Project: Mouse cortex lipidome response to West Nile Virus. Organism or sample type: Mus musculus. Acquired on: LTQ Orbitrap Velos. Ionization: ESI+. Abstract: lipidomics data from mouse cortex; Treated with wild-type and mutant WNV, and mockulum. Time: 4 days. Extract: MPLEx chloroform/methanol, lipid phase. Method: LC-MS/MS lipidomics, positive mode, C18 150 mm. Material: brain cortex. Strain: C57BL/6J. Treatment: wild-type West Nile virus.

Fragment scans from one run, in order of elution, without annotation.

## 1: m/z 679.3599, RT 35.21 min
very strong [60-100%]: 282.0724,410.3707,455.2738,571.3626,579.9677,607.8707,674.2244
strong [25-60%]: 154.9397,218.1821,297.3122,477.5768,520.4051,555.4531,575.9979,594.7396,597.1097,631.6910
medium [5-25%]: 399.8967

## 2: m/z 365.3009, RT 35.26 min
very strong [60-100%]: 347.2962
strong [25-60%]: 348.2989
medium [5-25%]: 124.9691,185.0359,194.9932,261.1913,269.1634,302.1133,305.1870,306.3653,307.1682,319.2836,323.2265,329.3000,335.2824
weak [0-5%]: 143.0767,149.0573,151.1597,169.0618,181.1006,209.1848,234.9352,263.2751,281.2613,285.0987,304.2905,308.2666,348.9769

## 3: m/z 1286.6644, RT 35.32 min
very strong [60-100%]: 1271.9747
strong [25-60%]: 1106.7175,1199.5316,1201.2994,1202.8798,1243.1577,1269.5487,1271.1382
medium [5-25%]: 520.8889,825.0597,911.6173,954.5977,961.4080,1200.6793
weak [0-5%]: 892.2155,1146.4192

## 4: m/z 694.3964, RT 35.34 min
very strong [60-100%]: 638.3859,639.4680
strong [25-60%]: 392.3282,437.2908,507.4431,582.2262,616.3038,637.4069,676.5537,677.4204
medium [5-25%]: 286.1101,342.0590,353.3074,438.2627,439.0958,483.3105,522.3260,609.9907,613.5568,633.1829

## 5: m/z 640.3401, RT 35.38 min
very strong [60-100%]: 355.1513,434.3789,557.8569,623.1856
strong [25-60%]: 340.3418,374.0098,387.2636,388.2397,564.5236,574.6821,584.3616,622.2610
medium [5-25%]: 281.2525,369.2865,396.1091,433.1573,437.2791,465.3792,500.4539

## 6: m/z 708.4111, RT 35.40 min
very strong [60-100%]: 519.3884,617.5563,676.4781
strong [25-60%]: 140.9395,405.4819,452.3822,526.4742,621.3961,622.8022

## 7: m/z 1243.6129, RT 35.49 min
very strong [60-100%]: 622.5490
strong [25-60%]: 919.7200
medium [5-25%]: 447.3092,621.3635,623.4557,851.2440,907.6111,983.8630,1056.6199,1086.3239,1091.1042,1181.7709,1197.3732,1199.2321
weak [0-5%]: 669.9877

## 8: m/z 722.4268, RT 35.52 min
very strong [60-100%]: 483.1967,666.3120,706.2219
strong [25-60%]: 232.1821,372.2903,381.1129,556.6349,579.5642
medium [5-25%]: 161.0011,483.9391,588.5684,624.4359

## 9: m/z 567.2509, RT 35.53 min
very strong [60-100%]: 511.1562,567.2463
strong [25-60%]: 510.0351
medium [5-25%]: 272.2063,273.2854,337.2530,352.2161,377.0005,378.0116,379.1536,549.3698
weak [0-5%]: 189.1511,216.1461,222.7570,271.1776,296.1202,297.8449,512.3635

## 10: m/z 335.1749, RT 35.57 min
very strong [60-100%]: 279.1561
strong [25-60%]: 223.0539,243.2011,271.2022
medium [5-25%]: 204.9938,213.2020,215.1885,281.2652,283.1995
weak [0-5%]: 193.0126,231.2911,249.0889,271.9270,277.1573

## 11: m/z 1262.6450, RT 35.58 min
very strong [60-100%]: 952.1239
strong [25-60%]: 1047.2378,1099.3372,1209.3073
medium [5-25%]: 317.0018,554.2497,647.8989,807.4523,821.0398,830.2161,850.9347,882.1307,961.0756,1131.6407,1240.7500
weak [0-5%]: 367.1064,678.7390,1204.0017

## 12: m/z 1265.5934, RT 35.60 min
very strong [60-100%]: 643.2664,644.3134
strong [25-60%]: 645.3718
weak [0-5%]: 733.5369,1101.7354,1206.9630,1233.0559,1248.4626
